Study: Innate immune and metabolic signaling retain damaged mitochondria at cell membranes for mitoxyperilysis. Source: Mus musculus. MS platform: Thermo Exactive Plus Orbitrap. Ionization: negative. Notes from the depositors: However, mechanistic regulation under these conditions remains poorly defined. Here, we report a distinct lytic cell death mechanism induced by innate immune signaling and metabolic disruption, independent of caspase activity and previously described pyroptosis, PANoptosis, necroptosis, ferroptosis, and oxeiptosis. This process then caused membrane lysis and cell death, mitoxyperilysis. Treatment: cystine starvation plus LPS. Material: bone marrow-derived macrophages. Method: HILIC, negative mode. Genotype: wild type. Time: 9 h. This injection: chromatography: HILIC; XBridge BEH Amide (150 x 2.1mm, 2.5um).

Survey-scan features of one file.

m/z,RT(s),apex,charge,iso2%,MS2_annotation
306.076,1055,1.5e6,-,-,
191.067,1059,3.2e6,-,-,
273.070,1059,1.8e6,-,-,
146.046,1059,1.3e6,-,-,
316.116,1062,5.3e6,-,-,C8H20NO6P [M+CH3COO]-
242.080,1062,2.5e6,-,-,
398.120,1062,1.7e6,-,-,
480.122,1062,1.6e6,-,-,
562.126,1062,1.5e6,-,-,
726.134,1062,1.3e6,-,-,
644.130,1062,9.9e5,-,-,
808.138,1062,9.7e5,-,-,
232.094,1064,9.5e5,-,-,
399.144,1066,4.0e6,1,-,
481.147,1066,1.4e6,1,-,
78.959,1066,1.3e6,-,-,
282.957,1069,9.0e6,1,-,
96.970,1069,7.8e6,-,-,
364.961,1069,7.0e6,1,-,
145.062,1069,2.9e6,-,-,
227.065,1069,2.9e6,-,-,
610.971,1069,2.4e6,1,-,
714.957,1069,1.9e6,1,8,
632.953,1069,1.9e6,1,-,
200.954,1069,1.2e6,-,-,
446.964,1071,5.4e6,1,-,
178.973,1071,4.7e6,-,-,
528.966,1071,3.4e6,1,-,
346.056,1071,1.9e6,1,-,
796.961,1071,1.6e6,1,-,
260.975,1071,1.5e6,-,-,
273.120,1071,1.1e6,-,-,
878.965,1071,9.9e5,1,-,
302.533,1073,2.3e6,2,-,
229.012,1073,1.3e6,-,-,
347.040,1073,9.3e5,-,-,
175.072,1076,1.9e6,-,-,
257.075,1076,1.9e6,-,-,
218.078,1076,1.5e6,-,-,
186.038,1078,1.8e7,1,-,
104.035,1078,7.9e6,1,-,
350.044,1078,3.8e6,1,-,
432.047,1078,3.8e6,1,-,
514.050,1078,3.2e6,1,-,
596.053,1078,2.7e6,1,-,
678.059,1078,2.2e6,1,-,
268.041,1078,1.9e6,1,-,
760.063,1078,1.8e6,1,-,
231.060,1078,9.7e5,-,-,
214.049,1080,7.1e6,-,-,C5H13NO6P-
296.051,1080,2.2e6,-,-,
613.141,1085,1.4e6,1,-,
60.017,1087,2.3e6,-,-,
127.001,1087,1.7e6,-,-,
131.083,1089,1.5e6,-,-,
256.091,1089,1.4e6,1,-,
174.088,1089,9.5e5,-,-,
213.049,1089,9.4e5,-,-,
202.083,1094,9.6e5,-,-,
96.960,1096,1.7e7,-,-,
200.945,1096,1.5e7,-,-,
282.948,1096,1.3e7,1,3,
364.951,1096,8.9e6,1,-,
446.954,1096,7.0e6,1,3,
528.957,1096,5.3e6,1,7,
610.962,1096,4.5e6,1,-,
692.965,1096,2.9e6,1,-,
774.970,1096,2.0e6,1,-,
118.942,1096,1.7e6,-,-,
178.963,1096,1.4e6,-,-,
856.973,1096,1.2e6,1,-,
362.051,1099,3.8e6,1,-,
237.091,1099,3.5e6,-,-,
319.094,1099,1.9e6,-,-,
233.078,1099,1.2e6,-,-,
179.056,1101,3.3e7,1,-,
239.077,1101,9.6e6,1,-,C8H15O8-
161.046,1101,2.2e6,-,-,
401.130,1101,1.1e6,1,-,
232.010,1103,1.1e6,-,-,
333.059,1108,2.2e6,-,-,
60.017,1110,2.0e6,-,-,
445.053,1117,1.1e6,-,-,
127.001,1139,1.9e6,1,-,
307.114,1143,1.7e6,1,-,
389.117,1143,1.5e6,1,-,
443.140,1153,9.6e5,1,-,
408.003,1162,2.0e6,1,-,
118.969,1162,1.7e6,-,-,
490.006,1162,1.3e6,1,-,
572.009,1162,9.6e5,1,-,
319.566,1165,1.0e6,-,-,
326.000,1167,3.5e6,1,2,
222.015,1169,5.7e6,-,-,
60.017,1169,2.3e6,-,-,
304.018,1169,2.0e6,-,-,
305.068,1172,1.4e7,2,-,
316.060,1172,6.0e6,-,-,
327.051,1172,4.2e6,2,-,
333.028,1172,3.5e6,-,-,
78.959,1172,2.7e6,-,-,
611.146,1172,2.3e6,1,-,
633.128,1172,1.7e6,1,-,
677.093,1172,1.7e6,1,-,
344.019,1172,1.7e6,-,-,
334.026,1172,1.5e6,-,-,
655.110,1172,1.3e6,1,-,
316.561,1172,1.1e6,-,-,
306.066,1172,1.0e6,-,-,
140.012,1181,8.0e6,-,-,
747.269,1184,2.9e6,1,8,
61.018,1184,1.0e6,-,-,
425.080,1186,1.0e6,1,-,
232.130,1196,1.5e6,1,-,
480.183,1198,9.8e5,1,-,
119.017,1198,9.6e5,1,4,
549.179,1201,1.5e6,2,-,
273.157,1208,5.2e6,1,-,C11H21N4O4-
154.062,1208,1.4e6,1,-,histidine; C6H9N3O2 [M-H]-
746.286,1208,1.0e6,1,-,
168.043,1211,4.4e6,-,-,
782.264,1211,1.2e6,1,26,
246.146,1216,2.0e6,1,-,
260.136,1218,9.8e5,1,-,
242.080,1221,2.9e6,1,-,C7H17NO6P-
217.003,1221,2.3e6,1,-,
274.141,1221,1.2e6,1,-,C11H20N3O5-
216.135,1223,1.4e6,1,-,C9H18N3O3-
742.220,1225,1.8e6,1,25,C26H45ClNO21-
605.194,1225,1.1e6,1,6,C22H37O19-
494.673,1235,2.2e6,2,-,
630.208,1235,1.0e6,2,-,
244.141,1238,1.4e6,1,-,
487.665,1243,3.1e6,2,-,
232.130,1245,9.9e5,1,-,
134.865,1253,4.0e6,-,-,
132.868,1253,3.7e6,-,-,
125.900,1253,1.2e6,-,-,
136.863,1253,1.1e6,-,-,
216.135,1255,6.0e6,1,-,
452.188,1255,1.2e6,1,-,C17H30N3O11-
125.900,1268,1.4e6,-,-,
614.243,1280,1.5e6,1,-,
767.250,1280,1.3e6,1,9,
458.662,1293,1.1e6,2,-,
202.120,1303,2.4e6,1,-,
503.180,1310,5.6e6,2,-,
494.156,1310,1.7e6,2,-,
533.190,1310,1.1e6,2,-,
125.900,1338,1.5e6,-,-,
123.902,1343,1.7e6,-,-,
145.098,1350,2.7e7,1,-,
173.104,1350,1.2e7,1,-,C6H14N4O2 [M-H]-
131.083,1350,4.2e6,1,-,C5H11N2O2-
227.101,1350,1.1e6,1,1,
125.900,1365,1.1e6,-,-,
323.146,1370,5.0e6,1,1,C12H23N2O8-
485.199,1375,1.2e6,1,-,
83.025,1387,2.6e6,1,-,
68.014,1409,1.9e6,-,-,
234.976,1449,5.4e6,-,-,
236.971,1449,2.1e6,-,-,
231.978,1449,1.7e6,-,-,
232.975,1499,9.5e6,-,-,
162.839,1502,4.3e6,1,-,
160.842,1546,4.7e6,-,-,
164.836,1546,1.4e6,-,-,
268.942,1549,1.2e6,-,-,
201.026,1716,7.0e6,1,14,
217.003,1888,2.1e6,-,-,
117.019,2315,1.2e6,-,-,
75.008,2500,7.5e6,1,-,
72.993,2500,1.5e6,-,-,
293.176,2517,6.2e6,1,-,
98.025,2517,2.6e6,1,-,C4H4NO2-
85.004,2517,1.2e6,-,-,
68.014,2522,2.2e6,1,-,
83.025,2525,4.0e6,1,-,
199.170,2525,9.8e5,1,-,
227.202,2527,1.3e6,1,-,
109.041,2527,9.8e5,1,-,C5H5N2O-
106.041,2530,1.1e6,1,-,
232.764,2530,9.9e5,-,-,
255.233,2532,1.0e7,1,1,
134.865,2535,9.6e6,-,-,
132.868,2535,8.8e6,-,-,
223.798,2535,6.6e6,1,55,
221.800,2535,4.3e6,1,-,
245.845,2535,1.5e6,1,-,
136.863,2537,3.3e6,-,-,
283.264,2537,1.7e6,1,1,
247.843,2537,1.7e6,1,29,
125.900,2537,1.5e6,-,-,
160.842,2555,3.9e6,-,-,
162.839,2555,3.6e6,-,-,
164.836,2555,1.2e6,1,8,
61.988,2622,2.0e6,-,-,
60.017,2627,1.3e6,-,-,
